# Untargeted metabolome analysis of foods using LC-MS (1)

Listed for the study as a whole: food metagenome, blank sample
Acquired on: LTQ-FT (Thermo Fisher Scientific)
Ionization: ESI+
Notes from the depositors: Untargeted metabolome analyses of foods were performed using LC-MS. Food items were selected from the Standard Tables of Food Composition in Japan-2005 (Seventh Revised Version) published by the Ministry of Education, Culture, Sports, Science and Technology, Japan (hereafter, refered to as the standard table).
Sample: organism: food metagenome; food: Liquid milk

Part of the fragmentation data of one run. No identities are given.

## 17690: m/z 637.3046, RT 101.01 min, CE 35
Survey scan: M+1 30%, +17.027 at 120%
525.256[13]
581.332[100]

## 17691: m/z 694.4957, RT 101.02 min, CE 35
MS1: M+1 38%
607.388[8]
663.472[100]

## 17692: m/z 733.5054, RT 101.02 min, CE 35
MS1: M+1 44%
244.127[6]
254.007[5]
504.137[5]
505.915[5]
523.145[6]
524.246[11]
611.278[17]
612.076[47]
642.759[4]
644.701[4]
663.602[15]
672.353[6]
686.754[6]
687.473[6]
697.349[7]
698.289[5]
714.973[36]
716.228[100]

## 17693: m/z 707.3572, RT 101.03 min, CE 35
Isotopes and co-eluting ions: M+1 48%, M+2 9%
450.935[6]
461.727[8]
479.770[8]
495.171[3]
545.478[3]
555.379[4]
567.268[3]
577.311[4]
585.730[4]
594.497[4]
598.629[5]
637.292[100]
662.186[6]
665.831[3]
671.209[4]
688.311[8]
689.553[39]
690.400[9]

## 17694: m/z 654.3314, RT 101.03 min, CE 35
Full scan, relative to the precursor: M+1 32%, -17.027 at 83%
266.220[2]
377.266[2]
384.659[4]
402.480[5]
408.150[3]
426.432[2]
463.073[3]
471.676[2]
489.169[2]
550.847[2]
554.562[2]
587.344[3]
600.904[4]
606.584[2]
609.298[2]
636.379[13]
637.533[23]
638.373[100]

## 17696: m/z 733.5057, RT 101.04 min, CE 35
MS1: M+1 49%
435.341[7]
481.357[16]
504.238[9]
505.745[5]
524.223[5]
533.739[8]
545.501[8]
590.330[7]
611.104[48]
612.303[74]
670.878[12]
673.625[7]
696.230[5]
697.927[10]
701.631[6]
714.394[18]
715.338[91]
716.212[100]

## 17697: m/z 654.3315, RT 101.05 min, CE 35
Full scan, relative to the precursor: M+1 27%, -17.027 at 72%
291.232[1]
372.184[4]
384.369[2]
389.227[2]
435.173[2]
437.438[1]
443.519[2]
455.373[2]
472.277[2]
499.608[2]
509.470[1]
599.606[2]
609.415[2]
611.449[2]
613.341[2]
636.602[10]
637.347[15]
638.366[100]

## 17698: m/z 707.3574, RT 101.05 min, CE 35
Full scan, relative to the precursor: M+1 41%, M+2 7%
305.012[3]
365.226[9]
366.938[2]
382.248[3]
383.239[2]
490.280[3]
498.416[2]
514.603[3]
525.293[2]
583.665[3]
637.295[100]
649.476[6]
658.149[2]
670.966[1]
675.334[2]
680.041[2]
688.810[7]
689.831[4]

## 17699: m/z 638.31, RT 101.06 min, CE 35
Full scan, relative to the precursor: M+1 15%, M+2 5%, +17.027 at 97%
525.340[6]
526.336[8]
581.326[45]
582.417[100]
620.619[2]

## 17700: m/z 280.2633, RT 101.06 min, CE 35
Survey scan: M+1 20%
121.046[2]
135.118[2]
142.042[2]
148.999[2]
163.204[2]
165.125[4]
170.145[4]
175.115[2]
179.166[3]
184.060[3]
198.169[2]
210.062[2]
221.256[3]
224.156[2]
245.203[48]
249.045[5]
262.111[4]
263.184[100]

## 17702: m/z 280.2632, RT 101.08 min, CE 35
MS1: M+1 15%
121.089[2]
128.103[2]
135.049[2]
142.149[2]
149.052[2]
151.169[2]
156.070[2]
162.907[2]
165.065[2]
170.172[2]
175.119[2]
179.036[3]
184.130[4]
189.186[2]
210.227[3]
245.189[47]
249.081[6]
263.112[100]

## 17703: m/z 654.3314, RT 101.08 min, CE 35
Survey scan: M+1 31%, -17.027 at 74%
371.312[4]
385.027[5]
400.424[4]
402.346[5]
431.406[6]
439.695[7]
443.353[4]
471.503[4]
472.365[4]
551.346[4]
598.013[4]
600.475[5]
604.936[4]
613.865[7]
626.550[4]
636.627[35]
637.697[36]
638.368[100]

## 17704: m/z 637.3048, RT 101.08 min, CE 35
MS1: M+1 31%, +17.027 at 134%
373.855[1]
525.348[8]
526.256[10]
543.355[2]
581.313[56]
582.270[100]
582.876[4]
620.178[2]

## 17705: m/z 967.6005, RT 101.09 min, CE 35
308.837[30]
412.929[9]
488.843[34]
599.515[22]
683.288[100]
684.412[31]
698.312[32]
712.962[40]
754.262[19]
821.726[31]
851.419[59]
913.535[19]
936.470[31]
939.520[26]
948.807[82]
950.832[58]

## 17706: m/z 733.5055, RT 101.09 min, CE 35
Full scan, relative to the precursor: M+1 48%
247.171[9]
303.257[11]
310.171[16]
507.522[8]
523.106[18]
565.073[12]
611.531[29]
612.225[13]
613.316[57]
649.455[12]
674.271[38]
691.464[7]
697.630[30]
699.398[11]
703.670[32]
716.039[100]
717.298[40]
725.011[23]

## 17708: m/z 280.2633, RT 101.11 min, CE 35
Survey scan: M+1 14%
121.094[1]
142.122[1]
147.041[2]
149.112[2]
151.047[2]
156.143[2]
163.117[1]
165.041[3]
170.142[2]
175.158[3]
179.111[3]
184.070[2]
189.183[2]
196.249[2]
198.192[3]
245.301[46]
249.174[3]
263.242[100]

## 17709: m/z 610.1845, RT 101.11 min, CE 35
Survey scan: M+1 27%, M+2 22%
221.027[2]
250.986[1]
267.038[16]
281.181[8]
284.883[1]
339.139[1]
355.016[100]
370.978[10]
415.112[2]
536.490[2]
576.924[3]
591.653[4]
592.725[3]

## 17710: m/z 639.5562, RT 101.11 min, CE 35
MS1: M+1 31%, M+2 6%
233.135[14]
341.322[14]
369.252[7]
371.297[29]
389.115[40]
389.761[9]
406.928[15]
495.784[19]
519.696[9]
523.542[15]
550.527[11]
567.167[6]
569.408[6]
582.232[12]
583.481[68]
611.513[17]
620.749[17]
621.432[100]

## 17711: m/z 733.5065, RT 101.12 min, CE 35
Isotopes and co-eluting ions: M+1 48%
368.296[27]
374.297[9]
380.893[11]
396.321[15]
481.946[26]
483.166[33]
522.371[18]
547.168[15]
580.391[30]
585.429[26]
613.367[43]
656.234[37]
663.737[14]
677.504[21]
685.792[14]
697.425[8]
716.925[100]

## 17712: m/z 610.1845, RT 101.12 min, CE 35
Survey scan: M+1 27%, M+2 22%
221.068[4]
222.093[2]
265.041[2]
267.044[19]
268.107[6]
281.029[8]
282.101[3]
355.072[100]
356.098[51]
370.996[9]
372.118[4]
416.262[2]
443.249[1]
489.141[2]
577.837[2]
592.616[2]
593.284[2]
593.946[3]

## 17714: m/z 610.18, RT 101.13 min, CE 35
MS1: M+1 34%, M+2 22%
221.118[3]
249.162[2]
267.099[18]
281.136[7]
285.017[2]
307.764[1]
338.759[2]
355.155[100]
371.121[11]
415.158[4]
467.140[1]
567.301[1]
577.020[3]
591.620[3]
592.653[2]

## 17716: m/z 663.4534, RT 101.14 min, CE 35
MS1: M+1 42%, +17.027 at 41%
327.340[1]
495.379[3]
496.320[4]
551.477[25]
552.336[41]
607.354[22]
608.332[100]

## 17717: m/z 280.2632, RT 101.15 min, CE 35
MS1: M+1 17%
94.875[1]
109.097[1]
136.018[1]
137.072[1]
143.010[2]
162.078[2]
165.121[2]
166.070[1]
179.055[3]
180.114[2]
185.181[2]
204.178[1]
211.043[2]
222.200[3]
239.214[2]
250.093[2]
263.299[13]
264.174[100]

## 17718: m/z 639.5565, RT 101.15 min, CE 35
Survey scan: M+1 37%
219.073[5]
287.272[4]
341.269[5]
369.195[16]
371.371[21]
387.151[11]
389.305[33]
390.984[5]
406.772[8]
495.664[5]
496.651[4]
527.508[5]
563.554[5]
582.310[4]
583.308[34]
602.889[5]
611.672[20]
621.419[100]

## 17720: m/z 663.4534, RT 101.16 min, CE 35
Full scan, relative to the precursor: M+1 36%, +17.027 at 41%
495.380[8]
551.309[51]
607.325[100]

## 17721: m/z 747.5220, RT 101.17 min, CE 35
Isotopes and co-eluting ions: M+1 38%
354.289[2]
357.414[1]
358.390[3]
399.475[2]
405.339[2]
419.259[2]
472.300[2]
507.258[3]
508.233[2]
548.063[3]
562.934[1]
607.299[6]
612.138[1]
617.289[1]
663.444[100]
677.471[6]
711.375[5]
728.531[4]

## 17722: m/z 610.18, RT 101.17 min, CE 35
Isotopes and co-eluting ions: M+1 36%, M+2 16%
221.148[5]
248.949[2]
267.186[16]
281.153[9]
284.257[3]
285.062[2]
355.081[100]
371.042[5]
415.165[3]
435.455[2]
577.003[3]
577.670[1]
591.493[3]
593.622[2]

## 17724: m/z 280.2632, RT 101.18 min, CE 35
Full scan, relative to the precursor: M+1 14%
123.042[1]
135.002[2]
142.112[2]
151.164[1]
152.120[1]
164.844[1]
165.990[4]
168.154[1]
169.181[1]
176.111[2]
180.145[2]
185.006[2]
189.145[1]
190.190[2]
225.214[2]
246.127[57]
250.212[2]
264.221[100]

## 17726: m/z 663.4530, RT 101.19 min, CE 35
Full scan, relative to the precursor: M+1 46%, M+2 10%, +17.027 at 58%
495.404[5]
551.343[40]
607.341[100]
627.896[1]

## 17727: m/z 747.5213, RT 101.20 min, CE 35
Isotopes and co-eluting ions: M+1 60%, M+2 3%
279.213[2]
376.356[3]
462.553[4]
481.205[5]
504.499[5]
523.217[3]
535.168[2]
562.146[2]
607.630[6]
612.137[7]
632.786[2]
663.307[100]
677.913[3]
687.207[2]
700.662[3]
716.304[2]
728.450[5]
729.600[12]

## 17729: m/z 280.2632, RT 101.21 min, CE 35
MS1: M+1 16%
108.866[1]
135.023[2]
142.069[1]
150.114[2]
171.156[1]
179.120[2]
180.185[3]
184.107[1]
185.104[2]
196.897[2]
199.216[2]
211.116[2]
222.194[4]
225.201[3]
246.134[52]
249.906[2]
264.225[100]
265.070[2]

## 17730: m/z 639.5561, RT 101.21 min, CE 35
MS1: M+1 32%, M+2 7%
299.228[3]
301.371[4]
311.279[6]
369.152[16]
371.248[15]
373.221[5]
387.194[6]
389.213[30]
391.384[5]
407.010[11]
443.067[3]
467.339[5]
469.236[4]
569.689[6]
583.484[15]
611.621[29]
620.982[14]
621.640[100]

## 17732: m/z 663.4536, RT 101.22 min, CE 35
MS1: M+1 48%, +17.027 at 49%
495.298[7]
551.298[43]
607.357[100]

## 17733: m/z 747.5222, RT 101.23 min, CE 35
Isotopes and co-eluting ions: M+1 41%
313.298[2]
356.990[6]
358.353[3]
420.940[2]
454.410[3]
506.905[2]
508.474[4]
542.732[2]
561.009[2]
611.075[4]
611.946[6]
663.360[100]
664.099[3]
677.645[2]
685.647[2]
711.318[4]
716.328[5]
729.468[14]

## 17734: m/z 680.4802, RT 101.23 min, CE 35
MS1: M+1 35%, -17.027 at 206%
293.267[30]
298.025[32]
330.063[29]
390.998[57]
424.791[42]
472.555[53]
488.710[23]
546.460[33]
564.203[39]
588.351[46]
652.255[52]
662.494[16]
663.568[100]

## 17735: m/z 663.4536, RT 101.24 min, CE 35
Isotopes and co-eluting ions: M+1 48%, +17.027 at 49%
496.472[5]
551.253[14]
552.397[41]
607.500[20]
608.437[100]
646.403[2]

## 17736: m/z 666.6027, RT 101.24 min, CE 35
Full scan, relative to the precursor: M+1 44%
384.424[20]
451.312[21]
493.438[28]
494.585[45]
521.665[87]
522.682[100]
539.526[15]
540.236[26]
544.711[18]
553.117[29]
566.096[14]
594.413[40]
608.087[26]
610.447[35]
630.648[35]
635.251[23]
648.301[41]
649.052[22]

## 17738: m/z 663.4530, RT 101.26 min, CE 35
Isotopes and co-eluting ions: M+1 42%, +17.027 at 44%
495.287[2]
496.325[6]
551.353[21]
552.401[56]
607.463[24]
608.371[100]
646.610[2]

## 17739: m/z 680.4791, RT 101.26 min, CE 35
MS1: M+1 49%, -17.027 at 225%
321.250[12]
398.351[15]
475.469[17]
512.650[14]
515.026[19]
533.275[16]
550.468[22]
588.295[12]
589.569[12]
592.485[25]
607.996[12]
631.135[47]
634.182[20]
645.219[16]
648.435[14]
661.684[36]
662.649[100]
663.414[17]

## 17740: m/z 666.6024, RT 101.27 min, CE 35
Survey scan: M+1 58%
229.089[11]
370.234[36]
388.465[6]
411.136[17]
412.229[35]
413.285[12]
494.315[16]
496.258[6]
497.497[13]
522.605[96]
538.954[33]
540.417[17]
553.735[12]
561.866[45]
608.593[24]
609.282[24]
610.544[100]
612.247[6]

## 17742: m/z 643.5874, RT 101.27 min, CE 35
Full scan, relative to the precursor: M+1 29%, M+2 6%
239.249[23]
279.346[13]
287.994[9]
388.224[8]
409.482[12]
433.122[15]
433.907[15]
444.284[11]
450.679[10]
484.345[7]
545.467[19]
581.629[24]
587.687[16]
605.785[19]
607.400[16]
618.847[10]
625.811[100]
626.489[10]

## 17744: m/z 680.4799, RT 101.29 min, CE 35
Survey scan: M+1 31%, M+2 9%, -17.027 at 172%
268.058[12]
354.184[9]
356.238[23]
416.302[17]
470.109[7]
474.819[28]
545.860[14]
613.142[15]
616.197[18]
631.223[17]
634.197[18]
639.832[11]
644.632[13]
649.315[6]
661.512[24]
662.458[100]
663.304[26]
664.163[20]

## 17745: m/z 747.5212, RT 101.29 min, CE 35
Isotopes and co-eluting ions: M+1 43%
221.056[3]
250.981[3]
372.253[4]
374.028[5]
447.807[5]
463.388[7]
491.757[2]
583.365[3]
613.309[10]
663.488[25]
664.488[100]
680.389[4]
681.334[7]
695.855[5]
712.809[4]
729.846[3]
730.592[18]
731.235[9]

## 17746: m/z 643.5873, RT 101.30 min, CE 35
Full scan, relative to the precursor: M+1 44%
221.257[9]
222.102[13]
247.965[9]
288.177[8]
359.330[15]
368.980[8]
392.263[16]
419.852[8]
433.378[21]
434.306[20]
483.236[9]
529.038[10]
578.574[22]
579.677[11]
590.576[11]
597.044[16]
608.998[9]
626.141[100]

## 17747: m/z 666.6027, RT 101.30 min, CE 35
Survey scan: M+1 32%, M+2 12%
221.143[16]
383.412[18]
384.223[21]
493.413[14]
494.661[16]
521.582[35]
522.522[100]
540.134[11]
551.358[15]
553.056[32]
554.433[9]
557.355[9]
591.286[8]
599.512[8]
609.383[47]
610.504[29]
623.426[8]
649.273[24]

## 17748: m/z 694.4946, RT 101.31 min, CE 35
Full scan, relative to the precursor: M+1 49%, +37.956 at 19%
607.693[2]
608.435[4]
663.885[35]
664.553[100]
677.258[1]

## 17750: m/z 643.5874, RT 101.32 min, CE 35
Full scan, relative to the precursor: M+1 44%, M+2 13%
287.164[31]
374.811[43]
397.297[18]
434.254[19]
435.174[18]
448.233[18]
496.554[30]
531.029[25]
541.583[18]
564.078[21]
569.164[24]
597.222[29]
601.271[21]
602.470[29]
607.363[45]
612.498[39]
625.328[100]
626.330[96]

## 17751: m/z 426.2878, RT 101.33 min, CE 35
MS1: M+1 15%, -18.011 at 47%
131.112[22]
146.913[10]
161.090[8]
167.126[6]
179.070[8]
199.117[9]
226.069[15]
235.276[7]
263.288[11]
281.299[48]
298.834[8]
338.272[21]
339.263[19]
354.295[13]
357.279[35]
372.250[9]
376.195[7]
407.874[100]

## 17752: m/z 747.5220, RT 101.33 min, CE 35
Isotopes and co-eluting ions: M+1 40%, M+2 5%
413.704[4]
423.188[4]
435.377[5]
466.937[4]
495.164[4]
506.595[5]
548.626[6]
567.536[4]
618.415[5]
658.985[4]
663.903[19]
664.531[100]
695.295[5]
699.786[4]
713.830[4]
717.893[6]
730.239[8]
731.381[12]

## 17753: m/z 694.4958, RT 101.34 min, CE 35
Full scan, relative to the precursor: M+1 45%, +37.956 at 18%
259.289[2]
308.785[1]
433.078[1]
465.358[2]
608.473[8]
663.918[44]
664.612[100]
677.383[1]

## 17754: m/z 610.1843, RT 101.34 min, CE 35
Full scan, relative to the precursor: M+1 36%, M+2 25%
221.026[13]
267.077[18]
268.110[7]
269.210[10]
281.107[17]
282.193[13]
282.951[5]
355.055[92]
356.057[100]
357.080[79]
372.309[6]
373.127[5]
403.195[5]
507.262[7]
578.989[8]
593.818[14]
594.738[9]
595.467[26]

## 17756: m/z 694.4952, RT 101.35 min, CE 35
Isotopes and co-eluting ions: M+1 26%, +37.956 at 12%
549.652[1]
607.349[6]
663.395[100]

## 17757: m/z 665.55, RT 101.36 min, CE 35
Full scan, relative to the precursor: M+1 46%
329.303[3]
368.980[2]
400.805[3]
411.675[3]
455.806[3]
493.571[8]
521.495[100]
523.092[3]
538.664[13]
539.422[26]
551.236[4]
553.014[9]
559.473[9]
561.887[2]
594.890[2]
608.393[5]
609.443[47]
647.474[6]

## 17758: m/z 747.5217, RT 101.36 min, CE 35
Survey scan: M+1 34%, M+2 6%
479.019[8]
480.543[10]
602.346[5]
613.619[4]
626.360[6]
630.816[5]
646.219[6]
648.592[4]
649.580[16]
663.538[31]
664.452[100]
675.095[7]
685.187[6]
699.687[5]
702.354[13]
720.154[5]
730.377[14]
731.415[23]

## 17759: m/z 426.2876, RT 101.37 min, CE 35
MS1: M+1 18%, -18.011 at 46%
173.045[7]
176.094[3]
227.278[7]
245.194[15]
263.290[12]
281.242[28]
282.189[11]
298.919[5]
305.765[3]
319.795[11]
328.070[3]
356.163[3]
356.972[8]
368.316[9]
373.263[3]
392.100[4]
408.280[100]
409.418[18]

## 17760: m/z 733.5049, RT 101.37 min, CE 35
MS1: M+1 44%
265.042[14]
291.293[19]
346.666[15]
372.203[19]
452.145[13]
453.712[36]
455.443[16]
474.073[19]
505.155[21]
612.624[39]
613.454[61]
648.283[15]
650.395[10]
688.563[11]
699.742[9]
715.586[64]
717.016[100]
725.473[20]

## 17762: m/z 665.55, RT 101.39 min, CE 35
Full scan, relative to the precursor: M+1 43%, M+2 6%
383.397[23]
401.015[13]
423.510[1]
493.673[2]
521.579[100]
539.064[42]
552.144[5]
553.343[11]
559.531[5]
561.215[2]
577.296[2]
608.513[4]
609.458[26]
647.301[1]

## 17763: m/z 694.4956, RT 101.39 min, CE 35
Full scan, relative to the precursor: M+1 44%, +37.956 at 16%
606.923[2]
607.541[8]
663.351[100]

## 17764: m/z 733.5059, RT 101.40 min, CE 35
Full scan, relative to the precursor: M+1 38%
384.396[10]
397.304[13]
431.230[10]
471.492[7]
485.277[7]
489.113[6]
507.199[10]
507.962[13]
611.229[45]
612.338[100]
636.969[15]
655.740[12]
673.665[11]
674.326[8]
687.518[8]
714.440[7]
715.405[44]
716.283[87]

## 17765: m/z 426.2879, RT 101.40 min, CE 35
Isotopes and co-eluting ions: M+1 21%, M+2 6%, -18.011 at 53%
163.181[5]
221.068[15]
261.190[28]
262.266[9]
265.224[28]
281.213[100]
303.096[17]
330.668[65]
339.290[15]
348.893[12]
357.141[43]
360.945[31]
366.442[6]
368.721[6]
380.372[51]
391.140[34]
394.792[7]
409.160[65]

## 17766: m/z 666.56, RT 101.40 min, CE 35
383.392[6]
384.470[19]
401.210[3]
521.672[29]
522.522[100]
538.725[5]
539.348[12]
540.046[19]
553.498[2]
554.379[10]
560.623[5]
563.401[5]
594.143[3]
596.353[2]
609.375[4]
610.331[17]
648.450[5]
649.505[6]

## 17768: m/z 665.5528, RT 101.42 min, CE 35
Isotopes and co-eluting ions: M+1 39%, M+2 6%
321.138[2]
401.167[7]
429.714[2]
442.950[2]
457.519[2]
485.028[1]
510.962[1]
521.435[100]
522.099[1]
539.180[30]
552.358[3]
553.262[8]
559.911[1]
577.409[3]
608.786[5]
609.516[19]
633.940[2]
647.344[5]

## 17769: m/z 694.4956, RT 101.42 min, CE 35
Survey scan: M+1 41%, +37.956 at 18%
607.368[6]
663.345[100]

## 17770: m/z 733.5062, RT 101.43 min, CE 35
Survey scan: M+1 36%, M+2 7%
314.196[6]
369.081[7]
418.026[6]
462.442[3]
471.449[3]
507.302[4]
508.368[7]
520.171[7]
532.952[5]
611.654[29]
612.446[44]
615.370[3]
661.749[9]
697.099[9]
704.521[6]
714.653[12]
715.423[38]
716.259[100]

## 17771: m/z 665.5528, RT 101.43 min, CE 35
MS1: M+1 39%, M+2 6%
384.323[20]
397.110[2]
401.105[6]
402.224[3]
521.615[26]
522.581[100]
539.288[15]
540.169[17]
554.083[2]
560.638[3]
562.197[4]
574.412[3]
599.095[3]
609.343[5]
610.467[11]
630.334[3]
648.659[3]
649.399[2]

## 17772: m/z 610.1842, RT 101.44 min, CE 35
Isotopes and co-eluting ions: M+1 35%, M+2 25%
222.140[4]
267.148[28]
267.989[9]
268.980[17]
281.111[17]
282.240[9]
283.158[5]
284.889[6]
355.098[87]
356.162[100]
357.139[100]
371.064[6]
371.937[4]
372.861[7]
419.177[6]
593.572[11]
594.727[13]
595.377[16]

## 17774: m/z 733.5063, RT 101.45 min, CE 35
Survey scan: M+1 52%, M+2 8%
309.077[6]
468.803[8]
495.700[3]
507.230[17]
519.859[3]
539.221[10]
554.852[3]
610.730[3]
611.404[26]
612.273[47]
613.661[8]
663.132[3]
688.129[6]
689.445[4]
697.482[6]
714.620[25]
715.364[63]
716.227[100]

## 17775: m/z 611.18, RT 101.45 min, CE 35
221.081[9]
265.062[6]
267.068[17]
267.984[15]
281.252[11]
282.224[6]
327.959[4]
355.132[100]
356.165[97]
507.105[3]
524.734[3]
539.623[3]
543.410[3]
567.382[4]
576.750[3]
577.992[10]
592.568[6]
593.639[6]

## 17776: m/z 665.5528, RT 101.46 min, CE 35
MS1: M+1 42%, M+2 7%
308.056[2]
383.408[20]
384.473[22]
400.758[2]
402.201[2]
473.336[2]
521.466[35]
522.596[100]
539.575[12]
540.313[27]
553.372[2]
561.635[3]
562.327[4]
584.955[2]
610.112[2]
630.286[2]
634.894[4]
648.443[2]

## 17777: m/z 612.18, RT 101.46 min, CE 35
221.092[8]
222.044[7]
243.230[9]
266.917[19]
267.952[10]
268.914[24]
281.323[24]
282.242[9]
330.280[11]
340.121[7]
355.143[78]
356.122[100]
357.145[82]
371.062[7]
417.332[10]
577.933[8]
594.308[14]
595.295[40]

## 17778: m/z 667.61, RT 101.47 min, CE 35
383.202[6]
384.349[7]
385.454[9]
399.148[11]
417.692[7]
521.475[10]
522.439[16]
523.435[100]
539.945[24]
540.922[14]
541.532[12]
551.682[6]
565.547[10]
569.529[8]
613.549[5]
623.694[6]
649.486[29]
650.346[9]

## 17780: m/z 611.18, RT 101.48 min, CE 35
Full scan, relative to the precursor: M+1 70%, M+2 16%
221.174[4]
222.195[2]
249.087[2]
250.984[2]
267.076[18]
268.057[9]
281.087[8]
281.920[2]
284.959[2]
355.060[100]
356.085[39]
371.147[2]
372.136[4]
488.955[2]
577.002[1]
592.547[5]
593.541[2]

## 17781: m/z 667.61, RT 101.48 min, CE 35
294.087[13]
383.986[11]
385.347[15]
415.344[10]
443.146[14]
466.392[17]
471.398[10]
499.185[10]
506.149[10]
522.547[25]
523.423[100]
556.112[12]
563.360[10]
579.675[11]
583.403[15]
624.202[9]
644.939[11]
649.598[65]

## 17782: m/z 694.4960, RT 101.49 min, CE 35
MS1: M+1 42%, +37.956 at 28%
607.268[2]
608.451[10]
648.801[1]
663.465[16]
664.411[100]
677.491[6]
